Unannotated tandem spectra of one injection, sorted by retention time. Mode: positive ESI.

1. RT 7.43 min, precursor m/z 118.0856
[77.038] 19
[118.085] 100

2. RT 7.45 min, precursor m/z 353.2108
[103.061] 7
[113.078] 11
[122.985] 7
[131.093] 8
[157.133] 8
[295.221] 10
[313.288] 12
[331.304] 31
[332.308] 19
[353.209] 100

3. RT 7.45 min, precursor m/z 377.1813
[102.985] 100
[118.962] 23
[120.977] 23
[120.993] 26
[190.983] 91
[219.222] 34
[235.126] 30
[271.182] 19
[327.296] 21
[375.319] 21

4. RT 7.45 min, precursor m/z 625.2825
[267.993] 22
[269.998] 21
[319.164] 100
[369.107] 24
[439.087] 79
[440.083] 30
[441.081] 46
[622.029] 48
[623.031] 26
[625.283] 65

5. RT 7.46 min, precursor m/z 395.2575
[196.844] 12
[197.071] 11
[224.119] 12
[276.244] 11
[307.233] 14
[333.247] 12
[334.274] 12
[349.180] 13
[353.243] 11
[395.260] 100

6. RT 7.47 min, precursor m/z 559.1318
[204.187] 2
[223.062] 4
[225.062] 5
[287.008] 3
[357.074] 4
[371.097] 5
[372.105] 5
[373.100] 4
[374.099] 4
[559.131] 100

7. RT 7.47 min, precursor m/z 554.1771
[223.062] 80
[225.040] 19
[266.996] 18
[285.011] 24
[297.081] 23
[299.066] 19
[355.070] 65
[371.102] 100
[372.104] 42
[373.092] 33

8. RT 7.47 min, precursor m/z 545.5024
[123.118] 13
[168.099] 6
[186.091] 6
[198.095] 6
[274.163] 5
[403.738] 7
[404.352] 10
[470.406] 15
[543.493] 71
[545.503] 100

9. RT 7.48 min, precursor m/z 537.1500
[223.061] 44
[225.046] 23
[265.023] 24
[266.998] 35
[285.013] 77
[299.065] 32
[355.068] 59
[356.074] 32
[371.097] 100
[373.095] 29

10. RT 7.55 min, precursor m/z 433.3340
[111.115] 36
[120.994] 67
[125.130] 32
[289.183] 56
[291.196] 26
[372.209] 30
[395.265] 34
[415.325] 100
[416.325] 37
[433.336] 60

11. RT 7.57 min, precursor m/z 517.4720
[123.115] 22
[251.045] 4
[363.170] 7
[378.338] 6
[419.230] 8
[444.381] 29
[445.383] 17
[446.393] 20
[475.303] 8
[517.470] 100

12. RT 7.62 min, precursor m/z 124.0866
[115.965] 9
[124.087] 100

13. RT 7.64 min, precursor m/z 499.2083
[187.023] 15
[227.039] 11
[288.014] 12
[304.009] 100
[305.012] 10
[306.011] 9
[313.011] 9
[331.023] 10
[472.198] 13
[473.203] 5

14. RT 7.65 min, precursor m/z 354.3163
[81.069] 13
[99.062] 16
[110.110] 13
[113.077] 17
[135.081] 13
[313.295] 24
[331.300] 55
[332.301] 13
[337.332] 15
[354.317] 100

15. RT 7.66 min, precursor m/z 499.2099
[187.022] 12
[226.031] 4
[227.039] 9
[288.014] 17
[304.009] 100
[305.012] 14
[306.014] 8
[313.014] 8
[331.019] 14
[472.198] 13

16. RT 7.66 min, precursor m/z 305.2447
[139.001] 100
[177.159] 68
[212.858] 30
[303.080] 39

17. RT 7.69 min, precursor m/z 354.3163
[77.005] 8
[93.036] 8
[98.104] 8
[113.075] 12
[293.187] 9
[313.288] 15
[331.251] 10
[331.300] 78
[349.313] 11
[354.320] 100

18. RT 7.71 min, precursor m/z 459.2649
[263.046] 7
[291.076] 30
[291.146] 7
[292.076] 10
[347.139] 38
[349.151] 7
[403.201] 100
[404.206] 14
[457.285] 11
[459.270] 86

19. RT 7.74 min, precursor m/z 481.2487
[123.117] 46
[163.142] 53
[179.113] 58
[283.166] 45
[341.250] 56
[447.249] 54
[465.345] 45
[479.278] 46
[479.363] 100
[479.410] 45

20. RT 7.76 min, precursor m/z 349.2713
[109.098] 4
[123.116] 5
[163.144] 9
[180.067] 7
[191.175] 6
[285.062] 6
[315.183] 6
[329.285] 11
[332.301] 4
[349.269] 100

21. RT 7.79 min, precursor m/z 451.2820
[81.071] 8
[102.980] 6
[120.995] 8
[127.114] 12
[209.007] 6
[228.162] 6
[267.153] 6
[399.369] 6
[404.180] 6
[451.285] 100

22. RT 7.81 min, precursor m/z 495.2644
[137.009] 14
[163.147] 12
[307.021] 13
[361.699] 15
[423.253] 17
[435.264] 12
[479.374] 15
[479.406] 16
[493.345] 19
[495.263] 100

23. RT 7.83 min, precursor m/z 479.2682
[125.096] 5
[163.108] 6
[167.071] 4
[183.017] 5
[231.174] 4
[309.116] 4
[419.321] 4
[433.315] 4
[477.372] 7
[479.266] 100

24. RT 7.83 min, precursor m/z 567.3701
[110.067] 17
[277.177] 51
[278.177] 27
[279.193] 36
[313.176] 29
[327.157] 49
[328.162] 14
[329.179] 36
[519.343] 13
[567.369] 100

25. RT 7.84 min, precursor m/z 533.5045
[123.113] 13
[392.357] 6
[394.362] 11
[458.403] 21
[459.402] 7
[460.411] 26
[461.415] 7
[495.258] 5
[531.489] 45
[533.501] 100

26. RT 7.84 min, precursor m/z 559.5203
[123.119] 10
[420.388] 5
[446.973] 4
[467.384] 6
[486.433] 15
[487.440] 6
[557.301] 5
[557.407] 7
[557.499] 7
[559.518] 100

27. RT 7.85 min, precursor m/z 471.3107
[228.126] 4
[299.060] 4
[305.255] 3
[345.186] 4
[361.155] 5
[385.262] 3
[410.686] 3
[417.222] 6
[469.302] 6
[471.309] 100

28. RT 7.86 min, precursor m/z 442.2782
[137.042] 10
[149.092] 8
[151.019] 16
[181.089] 7
[187.027] 11
[213.111] 10
[375.315] 9
[422.262] 8
[423.334] 11
[442.277] 100

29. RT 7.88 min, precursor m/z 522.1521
[229.123] 22
[331.958] 58
[333.956] 100
[335.953] 67
[351.961] 49
[353.962] 86
[519.365] 24
[519.489] 41
[520.370] 37
[522.154] 23

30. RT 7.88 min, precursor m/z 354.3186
[117.075] 19
[267.246] 17
[313.287] 17
[314.121] 15
[314.296] 14
[331.302] 94
[332.303] 35
[333.296] 25
[349.286] 12
[354.314] 100

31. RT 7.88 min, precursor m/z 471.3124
[159.102] 22
[251.049] 43
[259.231] 21
[403.279] 21
[417.221] 27
[429.338] 20
[469.291] 48
[469.332] 25
[469.357] 34
[471.308] 100

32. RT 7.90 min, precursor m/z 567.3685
[97.098] 3
[120.994] 5
[277.178] 80
[278.181] 18
[279.193] 14
[280.189] 4
[327.161] 50
[328.161] 7
[329.172] 11
[567.370] 100

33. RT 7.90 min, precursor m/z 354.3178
[99.068] 34
[111.088] 14
[117.073] 17
[147.082] 14
[166.168] 16
[249.171] 11
[331.301] 100
[332.310] 24
[352.238] 13
[354.318] 86

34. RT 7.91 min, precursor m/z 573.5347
[123.118] 11
[125.094] 9
[195.128] 8
[480.443] 8
[498.435] 14
[499.440] 9
[570.380] 9
[571.395] 26
[571.519] 57
[573.534] 100

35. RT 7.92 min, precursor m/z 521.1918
[123.125] 5
[291.154] 4
[305.994] 4
[334.998] 6
[396.332] 5
[446.395] 7
[519.332] 19
[519.495] 21
[519.539] 6
[521.193] 100

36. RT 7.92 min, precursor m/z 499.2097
[187.022] 14
[225.165] 7
[227.042] 16
[288.018] 20
[304.013] 100
[305.012] 16
[313.008] 15
[331.026] 24
[332.029] 8
[472.198] 17

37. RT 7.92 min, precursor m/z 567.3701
[167.178] 9
[277.175] 100
[278.181] 15
[289.302] 8
[313.171] 8
[327.159] 36
[328.166] 9
[546.383] 7
[565.332] 7
[567.367] 92

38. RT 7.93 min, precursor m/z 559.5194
[123.120] 5
[124.120] 8
[181.154] 6
[193.014] 11
[211.027] 6
[379.213] 9
[420.385] 7
[487.433] 7
[488.440] 11
[559.518] 100

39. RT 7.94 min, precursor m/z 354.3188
[92.017] 18
[111.063] 16
[113.079] 21
[135.120] 17
[149.134] 16
[229.187] 17
[313.297] 18
[331.301] 90
[332.304] 17
[354.317] 100

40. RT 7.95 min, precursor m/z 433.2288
[130.102] 7
[150.972] 12
[207.092] 7
[219.034] 21
[220.028] 8
[221.033] 11
[247.029] 10
[265.038] 9
[267.032] 9
[433.229] 100

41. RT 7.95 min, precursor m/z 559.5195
[124.120] 6
[193.013] 8
[283.148] 5
[289.182] 5
[379.214] 11
[420.377] 8
[421.381] 8
[486.430] 28
[488.445] 15
[559.522] 100

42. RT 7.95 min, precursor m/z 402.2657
[95.085] 48
[105.001] 69
[111.115] 35
[123.014] 35
[141.085] 35
[188.074] 100
[189.073] 35
[214.170] 39
[383.274] 39
[400.321] 56

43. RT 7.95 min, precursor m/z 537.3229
[111.116] 14
[125.071] 10
[282.286] 15
[494.807] 11
[534.377] 13
[534.467] 12
[535.294] 11
[535.350] 11
[535.505] 10
[537.319] 100

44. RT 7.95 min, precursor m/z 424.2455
[109.098] 47
[121.100] 47
[191.140] 45
[290.172] 65
[323.247] 43
[341.195] 43
[383.285] 95
[405.363] 55
[422.305] 75
[424.245] 100

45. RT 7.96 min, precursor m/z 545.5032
[123.116] 4
[193.016] 3
[363.224] 3
[406.365] 4
[472.412] 12
[473.407] 3
[474.430] 5
[529.391] 17
[530.392] 4
[545.502] 100

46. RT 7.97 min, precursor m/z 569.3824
[123.114] 12
[205.154] 6
[277.177] 60
[278.173] 10
[279.189] 32
[327.160] 37
[329.172] 33
[498.422] 10
[567.369] 82
[569.384] 100

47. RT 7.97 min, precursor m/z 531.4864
[163.074] 68
[239.122] 26
[363.216] 16
[391.317] 15
[421.334] 55
[422.327] 20
[458.399] 46
[459.399] 14
[497.388] 21
[531.485] 100

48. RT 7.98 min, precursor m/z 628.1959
[207.033] 25
[223.064] 43
[285.007] 21
[299.059] 19
[355.070] 39
[356.075] 24
[371.100] 100
[372.101] 37
[373.103] 18
[445.117] 26

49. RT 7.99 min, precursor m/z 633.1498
[223.063] 4
[225.060] 5
[356.063] 3
[357.063] 8
[371.103] 5
[372.102] 4
[373.096] 10
[374.095] 3
[375.102] 3
[633.147] 100

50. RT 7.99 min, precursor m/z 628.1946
[207.033] 20
[223.065] 51
[281.053] 24
[299.060] 34
[355.069] 69
[356.068] 35
[371.100] 100
[372.097] 38
[373.097] 50
[445.112] 49

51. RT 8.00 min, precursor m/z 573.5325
[347.140] 9
[403.200] 9
[432.376] 6
[459.257] 10
[500.441] 11
[515.322] 28
[516.330] 19
[570.383] 7
[571.523] 48
[573.532] 100

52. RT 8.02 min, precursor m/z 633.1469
[284.960] 19
[306.135] 20
[322.175] 21
[364.369] 21
[373.092] 21
[379.309] 25
[383.182] 24
[465.114] 25
[468.250] 28
[633.153] 100

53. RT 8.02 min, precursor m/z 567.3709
[111.117] 49
[211.034] 34
[277.186] 54
[280.192] 31
[289.189] 48
[313.180] 50
[327.151] 47
[381.219] 36
[547.382] 36
[567.379] 100

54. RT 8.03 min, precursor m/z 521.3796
[207.036] 15
[383.292] 20
[389.307] 11
[439.705] 14
[481.363] 14
[518.336] 14
[518.397] 15
[519.478] 33
[519.532] 28
[521.379] 100

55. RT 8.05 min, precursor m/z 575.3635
[291.073] 18
[347.140] 13
[403.199] 20
[459.263] 14
[515.326] 31
[516.328] 20
[530.432] 14
[537.309] 100
[538.311] 13
[573.533] 41

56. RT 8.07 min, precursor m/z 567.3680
[267.267] 98
[268.270] 16
[277.176] 56
[278.182] 10
[285.277] 41
[303.284] 8
[326.309] 7
[327.159] 24
[565.310] 30
[567.369] 100

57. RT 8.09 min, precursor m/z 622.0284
[227.925] 5
[229.925] 5
[269.935] 5
[290.930] 4
[413.983] 6
[558.009] 5
[619.432] 5
[619.545] 50
[619.708] 4
[622.028] 100

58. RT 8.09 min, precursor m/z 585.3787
[124.119] 4
[172.000] 3
[250.183] 5
[279.193] 4
[343.061] 3
[357.294] 3
[401.204] 5
[525.305] 3
[583.364] 84
[585.378] 100

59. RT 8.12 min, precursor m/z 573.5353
[123.116] 6
[196.133] 3
[500.448] 10
[501.444] 3
[502.462] 4
[515.343] 3
[570.389] 4
[571.427] 9
[571.520] 17
[573.536] 100

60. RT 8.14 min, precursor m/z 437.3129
[101.069] 15
[111.123] 15
[179.180] 17
[183.174] 14
[189.012] 17
[192.145] 15
[313.180] 69
[417.380] 15
[434.352] 17
[437.319] 100

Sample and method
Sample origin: Homo sapiens
MS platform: maXis
This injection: material: saliva; clinical group: healthy, caries free; dentition stage: Mixed; method: C18 reverse phase, ESI positive, maXis; extract: methanol-water (4:1)
Data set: Children Saliva
Repository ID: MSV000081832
